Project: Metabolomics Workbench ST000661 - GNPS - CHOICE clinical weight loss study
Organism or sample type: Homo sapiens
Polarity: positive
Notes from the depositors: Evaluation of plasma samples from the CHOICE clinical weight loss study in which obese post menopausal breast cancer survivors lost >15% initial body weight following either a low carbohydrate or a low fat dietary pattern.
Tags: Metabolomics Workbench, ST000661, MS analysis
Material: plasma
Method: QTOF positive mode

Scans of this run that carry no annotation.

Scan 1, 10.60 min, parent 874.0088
peak_mz  Relative
264.2658  13.2
265.2706  18.5
266.2782  15.7
573.4805  14.1
574.5117  30.1
575.5000  43.7
576.5047  95.9
577.5184  33.7
578.5357  21.3
591.5226  66.7
599.4998  51.9
600.5126  100.0
601.5139  14.5
602.5188  29.0
603.5296  18.1
616.6375  25.7
856.7566  32.4
859.7729  13.0

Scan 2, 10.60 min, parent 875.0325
peak_mz  Relative
575.5040  86.7
577.5180  82.7
601.5194  100.0
603.5381  16.6
618.6224  4.2
839.7375  4.0
857.7549  8.1

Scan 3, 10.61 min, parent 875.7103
peak_mz  Relative
265.2520  3.3
575.4978  24.5
576.5004  17.0
576.5297  9.1
577.5210  100.0
578.5261  25.8
579.5384  4.6
601.5263  18.7
602.5262  21.0
603.5383  51.7
604.5355  3.9
605.5529  4.3
815.6644  3.3
859.7646  5.1
874.0372  3.4

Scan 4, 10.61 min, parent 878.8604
peak_mz  Relative
575.5032  5.9
576.5056  14.0
577.5165  46.9
578.5225  92.6
579.5258  100.0
580.5364  13.0
581.5410  13.9
603.5349  20.4
604.5385  62.0
605.5421  77.0
861.7776  6.0

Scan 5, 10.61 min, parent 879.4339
peak_mz  Relative
575.5067  5.5
576.5109  12.5
577.5173  38.7
578.5224  93.2
579.5248  100.0
580.5374  19.4
581.5392  13.2
603.5352  18.7
604.5368  70.3
605.5430  74.1
606.5488  8.0
861.7948  4.3

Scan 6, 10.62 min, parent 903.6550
peak_mz  Relative
601.5199  24.4
602.5237  39.2
603.5352  74.3
604.5383  100.0
605.5513  22.6
606.5541  34.9
630.5537  5.1
886.7958  12.0

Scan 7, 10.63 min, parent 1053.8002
peak_mz  Relative
116.9676  5.5
195.0359  100.0
442.8311  4.5
1053.8080  69.7

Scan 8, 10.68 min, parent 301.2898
peak_mz  Relative
95.0877  8.6
119.0819  3.6
133.0999  10.1
147.1191  9.3
149.1315  10.7
175.1465  8.7
189.1613  15.1
200.0582  6.2
301.2905  100.0

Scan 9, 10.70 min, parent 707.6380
peak_mz  Relative
59.0683  100.0
408.2427  23.9

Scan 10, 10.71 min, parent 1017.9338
peak_mz  Relative
161.1316  1.2
257.2233  1.1
265.2527  2.9
339.2884  1.7
369.3524  30.2
575.5099  1.2
577.5179  8.9
589.5181  8.9
591.5327  32.4
593.5439  7.1
601.6317  1.5
603.5350  27.0
605.5491  4.1
617.5496  12.0
649.5956  2.9
737.6966  3.5
1014.7383  1.9
1017.9333  100.0

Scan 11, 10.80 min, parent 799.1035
peak_mz  Relative
217.0182  64.6
393.0347  3.7
411.0449  100.0
587.0561  13.5
605.0443  5.9
605.0782  29.2
781.0845  3.9
799.0942  13.9

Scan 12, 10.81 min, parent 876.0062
peak_mz  Relative
263.2401  4.5
265.2545  3.4
575.3763  4.1
575.5065  44.4
576.4702  3.0
576.5092  94.3
577.3964  4.4
577.5199  50.7
578.5217  93.6
601.5164  45.9
602.5224  100.0
603.5311  11.2
604.5372  10.5
604.5619  3.4
857.7256  17.0
858.7587  23.5

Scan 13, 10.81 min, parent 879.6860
peak_mz  Relative
577.5186  51.1
578.5219  84.2
579.5342  51.7
580.5381  89.3
605.5495  50.0
606.5537  100.0

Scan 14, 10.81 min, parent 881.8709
peak_mz  Relative
551.5049  7.5
552.5070  17.7
577.5155  8.8
578.5217  51.6
579.5281  90.2
580.5342  100.0
581.5394  69.3
582.5430  53.0
605.5487  10.2
606.5543  43.6
607.5585  92.9
608.5634  93.5
864.8069  4.3
879.0248  3.5

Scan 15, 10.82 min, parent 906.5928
peak_mz  Relative
577.5179  6.6
578.5222  5.5
603.5355  31.1
604.5370  68.3
605.5466  72.4
606.5525  100.0
607.5572  48.9
608.5656  7.2
609.5731  3.6
632.5687  5.3
633.5743  4.4
888.8123  3.3
889.8146  4.2

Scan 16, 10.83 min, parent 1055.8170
peak_mz  Relative
116.9714  2.6
168.9844  4.8
195.0361  48.5
601.5089  13.7
645.5815  10.3
909.7903  10.4
910.8068  4.9
942.7618  3.7
1055.8228  100.0

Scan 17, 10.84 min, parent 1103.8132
peak_mz  Relative
217.0202  3.8
909.7902  100.0
1103.8149  28.6

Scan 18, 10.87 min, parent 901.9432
peak_mz  Relative
253.2512  13.2
327.2879  5.1
565.5198  8.0
577.7030  4.8
577.7286  5.2
579.5345  100.0
580.5529  22.4
580.7704  3.0
580.9196  6.7
581.1290  3.5
593.5499  5.1
600.5085  4.7
601.5188  17.8
602.5217  42.5
603.5384  11.2
604.5363  20.6
884.7812  7.8

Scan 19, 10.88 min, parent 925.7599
peak_mz  Relative
603.5347  8.6
604.5353  8.0
605.5350  4.9
836.6296  9.1
909.7807  100.0
922.8665  7.4

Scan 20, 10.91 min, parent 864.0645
peak_mz  Relative
563.5396  54.7
564.5437  93.5
577.5210  12.4
578.5236  18.7
589.5550  47.0
590.5593  100.0
604.5325  6.3
673.5906  3.5
846.8000  29.1

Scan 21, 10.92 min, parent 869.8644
peak_mz  Relative
579.5367  10.0
580.5389  49.4
581.5411  100.0
582.5449  82.3

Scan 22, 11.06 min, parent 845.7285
peak_mz  Relative
165.0936  1.9
195.0415  1.0
219.1453  1.1
221.0409  1.3
221.0504  1.6
414.3850  2.7
415.3958  2.8
429.3716  34.2
473.3557  1.8
743.6214  5.0
785.6724  7.3
803.6889  2.1
827.7037  3.4
843.0425  1.4
845.7346  100.0

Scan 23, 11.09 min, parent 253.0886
peak_mz  Relative
59.0645  40.6
88.9384  3.5
116.9686  83.9
134.9785  7.2
152.9894  3.4
195.0361  100.0
253.0909  5.7

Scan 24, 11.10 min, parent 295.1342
peak_mz  Relative
59.0694  6.1
116.9689  68.5
134.9785  9.5
152.9907  4.0
195.0350  97.0
237.0826  100.0

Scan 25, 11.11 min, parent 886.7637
peak_mz  Relative
137.0980  0.7
165.0914  16.4
429.3741  12.7
458.3979  3.1
587.5161  1.2
826.5442  1.6
883.9555  1.8
886.7649  100.0

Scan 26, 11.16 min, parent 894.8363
peak_mz  Relative
495.4515  11.1
523.4738  25.6
537.4862  11.5
579.5368  91.7
593.5451  62.5
607.5682  100.0
607.5978  15.3
612.5006  12.3
621.5837  62.4
649.6046  14.8
649.6229  11.6
700.5009  11.0
762.4913  17.1
829.6426  17.9
829.6685  23.2
859.6967  18.2
859.7191  46.1
877.7545  44.1

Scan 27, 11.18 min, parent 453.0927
peak_mz  Relative
217.0182  34.9
258.2588  3.6
259.0646  100.0
453.0930  26.7

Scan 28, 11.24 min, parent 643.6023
peak_mz  Relative
69.0732  0.5
83.0885  1.0
95.0825  1.0
97.1062  1.0
121.1008  0.5
123.1186  0.9
147.1180  0.8
151.1502  0.6
201.1666  0.6
219.2153  0.9
275.1270  1.3
285.2610  1.1
369.3536  10.2
370.3543  12.6
448.9884  0.7
449.3549  1.3
641.5718  1.6
643.5998  100.0

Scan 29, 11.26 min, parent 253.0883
peak_mz  Relative
59.0643  40.6
88.9384  3.0
114.9525  3.5
116.9686  78.0
134.9781  6.8
195.0361  100.0
253.0892  7.9

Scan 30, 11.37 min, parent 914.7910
peak_mz  Relative
165.0907  10.3
429.3698  5.0
484.8942  0.6
486.4308  17.6
911.8824  0.9
914.7943  100.0
